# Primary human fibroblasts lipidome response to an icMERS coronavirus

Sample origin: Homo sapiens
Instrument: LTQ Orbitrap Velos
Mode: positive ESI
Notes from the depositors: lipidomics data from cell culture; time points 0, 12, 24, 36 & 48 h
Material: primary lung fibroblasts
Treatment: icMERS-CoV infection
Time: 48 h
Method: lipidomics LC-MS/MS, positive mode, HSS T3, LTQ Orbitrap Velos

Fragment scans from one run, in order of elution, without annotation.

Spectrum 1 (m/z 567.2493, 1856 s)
(211.111 196)
(273.169 30)
(321.986 197)
(327.206 41)
(377.284 32)
(507.376 139)
(508.753 89)
(509.532 33)
(522.791 83)
(531.999 73)
(536.387 36)
(540.709 52)
(544.457 30)
(548.562 113)
(549.460 470)
(550.401 1000)
(555.388 33)

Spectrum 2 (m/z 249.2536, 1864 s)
(118.031 354)
(132.047 1000)
(133.090 88)
(160.150 147)
(161.094 58)
(176.061 271)
(231.245 66)

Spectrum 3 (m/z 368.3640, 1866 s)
(97.136 43)
(108.958 38)
(132.178 42)
(226.180 39)
(240.231 51)
(252.261 49)
(254.110 37)
(269.212 31)
(283.104 92)
(284.292 51)
(293.315 46)
(295.303 196)
(303.190 35)
(307.923 137)
(309.181 91)
(310.026 89)
(310.901 60)
(327.196 84)
(333.415 37)
(338.686 51)
(340.380 1000)
(341.284 141)
(342.193 45)
(350.409 722)
(351.385 157)
(352.276 60)

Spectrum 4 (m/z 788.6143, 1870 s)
(183.984 792)
(184.889 78)
(603.603 1000)
(728.529 41)
(745.502 30)
(770.659 104)
(771.819 71)

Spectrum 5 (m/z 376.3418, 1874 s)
(95.116 582)
(101.862 514)
(108.144 529)
(128.953 1000)
(138.149 579)
(199.817 574)
(203.905 513)
(233.772 633)
(293.186 898)
(294.078 501)
(295.922 622)
(301.831 546)

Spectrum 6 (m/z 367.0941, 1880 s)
(98.966 51)
(109.094 42)
(111.088 43)
(123.090 59)
(127.059 41)
(133.121 54)
(138.977 92)
(151.088 55)
(163.128 40)
(165.108 52)
(168.901 36)
(179.157 40)
(197.163 42)
(201.151 44)
(212.251 48)
(219.220 35)
(226.216 62)
(227.160 60)
(231.216 41)
(233.235 50)
(237.253 50)
(241.227 72)
(253.240 54)
(280.107 38)
(291.321 37)
(293.177 65)
(296.304 52)
(307.246 135)
(309.013 491)
(310.329 35)
(311.383 55)
(331.296 148)
(339.808 138)
(348.376 85)
(349.335 1000)
(350.406 65)

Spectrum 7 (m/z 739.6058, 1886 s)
(381.273 283)
(399.215 228)
(408.246 150)
(434.047 118)
(441.219 151)
(453.491 145)
(455.337 182)
(517.234 157)
(520.761 124)
(560.170 113)
(608.863 199)
(610.555 115)
(626.509 110)
(628.335 141)
(641.072 268)
(647.738 195)
(654.326 240)
(655.609 378)
(665.665 659)
(666.623 107)
(676.589 106)
(680.422 379)
(681.497 314)
(694.553 140)
(695.222 305)
(696.433 195)
(703.470 383)
(704.724 132)
(707.413 285)
(709.339 236)
(712.637 109)
(713.734 109)
(721.750 853)
(722.665 213)
(730.706 142)
(739.597 1000)

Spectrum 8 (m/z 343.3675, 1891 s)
(79.064 61)
(83.115 71)
(95.082 190)
(96.030 135)
(97.051 201)
(109.093 171)
(111.120 119)
(123.106 83)
(124.043 230)
(125.037 90)
(126.129 58)
(135.102 107)
(137.164 93)
(138.109 82)
(154.131 58)
(161.195 96)
(163.192 60)
(195.229 150)
(200.973 72)
(215.140 82)
(221.203 63)
(227.161 138)
(240.189 227)
(243.127 116)
(250.249 92)
(259.125 82)
(267.287 121)
(268.271 156)
(269.293 592)
(283.349 80)
(285.327 194)
(286.294 321)
(287.324 661)
(293.334 130)
(311.264 1000)
(325.283 465)

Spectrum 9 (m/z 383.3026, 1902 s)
(109.101 311)
(117.159 82)
(150.940 107)
(179.098 114)
(257.792 87)
(301.320 101)
(327.078 155)
(343.187 100)
(354.372 167)
(355.376 1000)
(365.302 124)

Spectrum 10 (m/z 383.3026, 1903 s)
(95.075 65)
(97.065 57)
(99.068 53)
(127.048 124)
(134.823 41)
(137.027 109)
(144.996 114)
(153.154 84)
(155.126 56)
(175.168 57)
(195.223 76)
(211.200 137)
(225.210 45)
(228.183 109)
(233.115 66)
(237.107 47)
(265.105 44)
(281.301 90)
(285.299 99)
(291.235 57)
(293.088 58)
(295.107 152)
(299.259 99)
(301.051 41)
(323.331 222)
(324.280 94)
(327.148 76)
(327.769 58)
(338.977 85)
(340.039 48)
(341.201 64)
(347.417 114)
(351.212 44)
(355.415 868)
(365.305 1000)
(366.315 87)

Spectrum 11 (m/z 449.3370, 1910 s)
(137.045 40)
(189.126 49)
(195.210 48)
(197.194 33)
(221.228 68)
(237.270 32)
(253.118 34)
(295.333 48)
(309.340 52)
(323.366 119)
(335.250 40)
(337.320 54)
(350.154 56)
(365.205 87)
(368.232 37)
(389.353 139)
(391.283 129)
(393.335 469)
(404.690 91)
(405.692 35)
(407.405 84)
(413.435 181)
(417.674 32)
(431.482 1000)
(432.405 162)
(440.838 57)

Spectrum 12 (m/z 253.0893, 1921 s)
(59.037 126)
(85.110 54)
(109.096 57)
(125.129 73)
(129.053 99)
(169.044 53)
(175.009 35)
(183.138 46)
(191.191 55)
(193.154 131)
(195.134 146)
(199.234 36)
(211.107 112)
(212.218 57)
(218.279 33)
(225.216 56)
(235.241 1000)
(236.299 138)

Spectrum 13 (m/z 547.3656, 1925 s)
(234.913 31)
(237.122 48)
(277.095 53)
(292.854 62)
(309.063 57)
(333.219 98)
(335.144 43)
(343.135 60)
(344.169 32)
(351.422 57)
(353.208 53)
(368.975 134)
(379.183 87)
(385.181 35)
(399.343 63)
(427.506 83)
(428.511 86)
(429.494 33)
(430.719 117)
(435.757 64)
(445.137 56)
(455.408 38)
(459.435 34)
(460.541 38)
(462.092 89)
(463.082 269)
(471.660 160)
(474.862 59)
(487.250 141)
(488.220 78)
(489.336 169)
(502.432 58)
(525.451 64)
(529.407 1000)
(530.528 458)
(539.106 75)

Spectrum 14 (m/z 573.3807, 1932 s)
(134.912 96)
(142.881 87)
(179.226 91)
(292.130 87)
(316.288 73)
(327.940 88)
(331.038 111)
(353.302 87)
(355.293 95)
(366.196 81)
(403.438 217)
(412.281 87)
(426.474 262)
(427.465 150)
(433.418 83)
(455.407 130)
(456.319 181)
(485.370 97)
(488.226 203)
(489.393 134)
(491.393 222)
(496.287 92)
(497.173 152)
(499.350 165)
(513.312 525)
(515.484 352)
(517.427 76)
(519.382 154)
(530.440 162)
(531.390 84)
(537.587 270)
(538.407 70)
(554.612 92)
(555.492 1000)
(556.442 364)
(565.279 249)

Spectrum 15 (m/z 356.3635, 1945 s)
(90.076 46)
(110.935 37)
(129.003 31)
(137.105 45)
(155.192 41)
(193.239 47)
(201.156 92)
(229.260 34)
(256.144 30)
(268.231 129)
(282.000 184)
(291.322 46)
(295.221 177)
(296.357 87)
(297.288 55)
(299.219 41)
(300.346 362)
(301.051 43)
(310.341 35)
(312.180 39)
(313.185 95)
(315.103 45)
(321.177 60)
(325.358 35)
(338.352 1000)
(339.344 234)

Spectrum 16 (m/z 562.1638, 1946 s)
(106.847 41)
(128.953 66)
(209.162 35)
(263.271 36)
(270.242 75)
(361.285 1000)
(362.288 169)
(403.202 101)
(404.206 278)
(405.209 219)
(459.264 58)
(460.268 313)
(461.270 346)
(507.456 55)
(516.335 58)
(517.334 177)
(562.164 111)

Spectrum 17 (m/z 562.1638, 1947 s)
(361.352 550)
(362.408 140)
(477.227 55)
(515.513 55)
(516.450 801)
(517.464 1000)
(543.639 68)
(544.595 142)
(545.527 38)

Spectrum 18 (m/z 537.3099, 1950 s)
(193.131 40)
(221.199 42)
(281.227 63)
(282.084 88)
(295.244 47)
(297.137 43)
(299.183 36)
(415.431 146)
(449.338 33)
(475.016 55)
(477.524 55)
(479.326 129)
(480.001 34)
(492.920 66)
(494.227 48)
(504.295 230)
(507.406 33)
(518.597 42)
(520.049 1000)
(528.451 64)

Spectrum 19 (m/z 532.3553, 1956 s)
(240.173 95)
(269.239 64)
(278.268 51)
(307.712 224)
(342.128 157)
(343.370 146)
(349.236 97)
(351.403 60)
(361.272 65)
(363.410 61)
(371.410 181)
(389.371 114)
(404.808 50)
(412.485 122)
(415.340 74)
(416.198 73)
(445.445 55)
(447.164 413)
(451.465 127)
(470.039 57)
(472.493 124)
(473.308 376)
(474.320 209)
(475.239 101)
(476.499 810)
(479.439 86)
(481.884 118)
(487.456 170)
(488.229 48)
(489.042 95)
(496.436 182)
(497.568 142)
(513.284 73)
(514.419 600)
(515.459 1000)
(524.490 90)

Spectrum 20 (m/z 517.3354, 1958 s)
(347.139 33)
(348.145 129)
(349.145 118)
(403.203 103)
(404.206 578)
(405.209 1000)
(443.258 32)
(460.268 143)
(461.271 572)

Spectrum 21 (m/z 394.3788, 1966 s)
(95.072 36)
(100.051 49)
(109.054 101)
(123.120 42)
(128.934 66)
(149.997 31)
(179.155 33)
(180.212 60)
(185.076 36)
(191.244 31)
(209.175 42)
(224.208 49)
(235.183 136)
(236.184 32)
(246.984 45)
(266.252 39)
(281.336 32)
(289.281 60)
(292.171 30)
(307.201 63)
(309.095 74)
(310.339 68)
(332.168 30)
(333.763 73)
(335.291 153)
(337.362 35)
(350.294 115)
(364.438 121)
(366.876 135)
(369.165 77)
(376.330 1000)
(379.222 42)

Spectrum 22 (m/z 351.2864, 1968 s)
(95.023 31)
(109.128 98)
(123.088 114)
(125.059 36)
(151.176 58)
(165.146 156)
(169.131 60)
(179.096 45)
(181.233 34)
(189.214 39)
(207.129 53)
(236.082 76)
(239.230 67)
(253.125 59)
(259.201 45)
(269.201 44)
(281.250 92)
(292.350 89)
(293.285 64)
(295.164 36)
(305.327 50)
(307.318 44)
(315.384 153)
(321.396 51)
(323.387 82)
(333.294 1000)
(342.172 61)
(349.324 34)

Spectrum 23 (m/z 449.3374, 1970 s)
(134.003 41)
(155.066 31)
(165.088 41)
(171.084 33)
(235.144 39)
(291.317 31)
(329.337 76)
(333.377 32)
(335.383 34)
(337.331 76)
(349.109 32)
(359.361 37)
(361.376 81)
(364.154 108)
(366.957 42)
(375.237 63)
(376.367 76)
(389.421 199)
(391.472 150)
(393.296 61)
(403.453 37)
(404.400 130)
(406.435 33)
(407.288 120)
(408.392 57)
(413.481 108)
(421.973 46)
(431.499 1000)
(433.473 69)

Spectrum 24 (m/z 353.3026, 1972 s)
(93.007 36)
(95.127 77)
(98.916 46)
(109.078 138)
(111.095 86)
(121.032 34)
(123.166 170)
(125.148 64)
(127.088 42)
(137.085 96)
(149.095 68)
(150.995 57)
(163.020 49)
(165.064 49)
(177.214 33)
(191.196 164)
(207.221 34)
(211.170 43)
(233.155 53)
(235.260 41)
(243.115 37)
(261.078 83)
(265.315 130)
(267.919 93)
(268.922 36)
(273.231 58)
(277.254 39)
(279.348 47)
(293.212 64)
(294.275 97)
(295.236 174)
(297.351 138)
(307.318 68)
(311.362 48)
(317.393 604)
(335.379 1000)

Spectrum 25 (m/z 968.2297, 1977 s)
(339.994 207)
(385.176 77)
(451.451 109)
(476.507 62)
(525.111 50)
(594.290 1000)
(609.602 85)
(612.312 604)
(617.159 64)
(661.914 161)
(683.388 261)
(684.403 159)
(686.500 133)
(707.517 92)
(785.667 68)
(790.507 134)
(797.781 51)
(807.561 61)
(822.536 91)
(828.610 72)
(840.821 178)
(856.778 56)
(879.718 133)
(881.685 123)
(882.715 292)
(883.669 233)
(886.787 60)
(905.553 70)
(916.625 71)
(932.432 68)
(933.780 96)
(938.559 211)
(948.511 59)
(949.843 220)
(950.697 415)
(951.365 57)

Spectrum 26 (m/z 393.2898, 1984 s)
(71.076 161)
(113.082 276)
(114.091 181)
(148.917 842)
(149.962 639)
(150.960 366)
(167.043 126)
(167.978 135)
(169.034 102)
(261.136 62)
(262.205 115)
(263.156 130)
(279.155 184)
(280.136 697)
(281.130 1000)
(333.311 32)
(351.261 42)
(352.238 30)
(375.356 321)
(376.320 179)

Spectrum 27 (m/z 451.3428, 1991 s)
(123.097 30)
(151.133 37)
(193.166 31)
(207.146 30)
(219.212 31)
(257.291 44)
(283.224 34)
(311.216 40)
(319.331 38)
(351.434 63)
(362.259 31)
(377.361 85)
(378.401 41)
(388.360 33)
(389.383 34)
(391.393 168)
(392.355 162)
(393.419 53)
(405.446 50)
(406.402 85)
(409.250 49)
(410.319 96)
(420.354 31)
(422.410 78)
(432.817 61)
(433.507 1000)
(434.316 92)
(435.025 100)
(443.407 57)

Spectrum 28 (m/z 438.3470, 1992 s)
(392.376 231)
(393.382 1000)
(420.495 83)
(421.397 106)
(429.964 30)

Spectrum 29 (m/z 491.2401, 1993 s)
(208.984 40)
(223.978 95)
(224.979 1000)
(487.210 105)
(489.223 344)
(491.239 578)

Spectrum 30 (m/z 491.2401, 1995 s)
(185.003 151)
(206.966 145)
(207.756 43)
(223.163 47)
(263.320 147)
(273.205 37)
(305.292 39)
(309.241 44)
(329.251 55)
(337.257 104)
(363.427 38)
(365.398 38)
(375.340 128)
(389.353 42)
(392.368 80)
(403.449 86)
(409.294 43)
(419.420 52)
(431.487 249)
(432.401 63)
(433.353 117)
(434.529 71)
(445.512 86)
(446.358 99)
(447.307 44)
(449.482 68)
(454.956 102)
(456.513 99)
(460.324 61)
(472.473 174)
(473.469 1000)
(474.435 346)
(482.813 152)
(483.669 42)
(487.296 38)
(489.357 190)

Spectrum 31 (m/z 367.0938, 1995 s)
(95.008 477)
(97.057 372)
(97.101 494)
(100.127 449)
(111.033 412)
(120.077 490)
(121.101 535)
(123.117 1000)
(126.956 433)
(149.134 555)
(279.705 564)
(280.312 421)
(355.256 446)

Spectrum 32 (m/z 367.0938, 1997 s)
(137.174 33)
(226.229 39)
(240.175 59)
(268.325 53)
(269.264 41)
(296.361 44)
(307.232 114)
(309.054 1000)
(311.247 31)
(321.392 38)
(340.236 331)
(348.342 37)
(349.330 471)
(350.316 40)

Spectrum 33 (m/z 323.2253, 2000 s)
(81.049 31)
(95.060 43)
(97.067 52)
(109.068 58)
(111.055 51)
(123.120 108)
(139.153 44)
(155.119 113)
(165.146 48)
(179.221 72)
(189.028 30)
(199.233 30)
(211.153 32)
(225.139 84)
(239.206 89)
(253.275 58)
(263.217 149)
(265.268 241)
(275.177 48)
(281.290 57)
(287.276 84)
(288.270 37)
(291.236 38)
(305.262 1000)
(306.323 128)

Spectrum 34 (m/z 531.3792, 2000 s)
(140.105 79)
(164.921 65)
(213.032 32)
(292.201 124)
(293.206 34)
(307.108 58)
(363.164 261)
(419.198 1000)
(475.260 273)
(512.419 39)
(516.401 53)

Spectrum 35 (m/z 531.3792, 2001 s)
(414.457 35)
(419.274 102)
(475.360 1000)
(513.624 88)
(514.522 46)

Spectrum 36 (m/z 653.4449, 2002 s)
(179.134 126)
(185.062 104)
(199.960 133)
(226.951 207)
(255.101 147)
(259.065 122)
(270.280 96)
(369.171 1000)
(385.196 138)
(386.435 92)
(427.381 99)
(436.471 126)
(451.287 103)
(483.477 144)
(492.786 233)
(497.051 163)
(518.522 164)
(523.367 120)
(567.943 208)
(577.462 212)
(579.644 162)
(585.525 98)
(590.209 407)
(593.430 407)
(594.484 88)
(596.430 266)
(597.584 115)
(611.031 99)
(615.587 130)
(618.444 85)
(622.796 85)
(629.449 105)
(634.532 208)
(635.602 499)
(636.638 732)
(644.478 196)

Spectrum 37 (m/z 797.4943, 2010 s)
(184.088 505)
(413.385 61)
(457.361 62)
(491.288 484)
(491.963 54)
(513.203 800)
(531.272 106)
(612.716 53)
(613.909 50)
(614.803 113)
(635.682 69)
(644.695 56)
(650.533 86)
(656.737 53)
(673.759 140)
(699.723 100)
(702.648 91)
(703.609 50)
(711.689 70)
(712.532 98)
(715.577 48)
(720.416 139)
(721.551 61)
(735.598 94)
(737.694 1000)
(738.868 837)
(739.813 695)
(740.863 78)
(741.498 51)
(747.824 81)
(754.773 68)
(763.654 72)
(765.492 56)
(778.927 94)
(779.741 332)
(780.764 175)

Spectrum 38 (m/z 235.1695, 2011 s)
(118.060 1000)
(153.014 44)
(161.134 51)
(175.172 50)
(176.009 43)
(177.178 70)
(179.093 164)
(189.153 59)
(193.129 94)
(194.055 51)
(207.082 69)
(217.189 414)
(218.196 32)

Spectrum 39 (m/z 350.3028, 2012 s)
(320.292 1000)
(350.305 721)

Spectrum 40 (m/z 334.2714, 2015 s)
(97.039 199)
(109.096 36)
(115.065 93)
(135.113 105)
(140.167 154)
(149.114 78)
(151.089 73)
(171.187 53)
(180.202 80)
(196.041 30)
(201.046 74)
(208.185 85)
(218.198 159)
(224.205 76)
(233.203 77)
(236.068 44)
(238.282 134)
(240.009 31)
(246.968 83)
(256.068 103)
(258.259 127)
(260.045 124)
(262.251 50)
(271.083 34)
(274.135 151)
(283.254 43)
(299.025 158)
(316.285 1000)
(317.230 301)
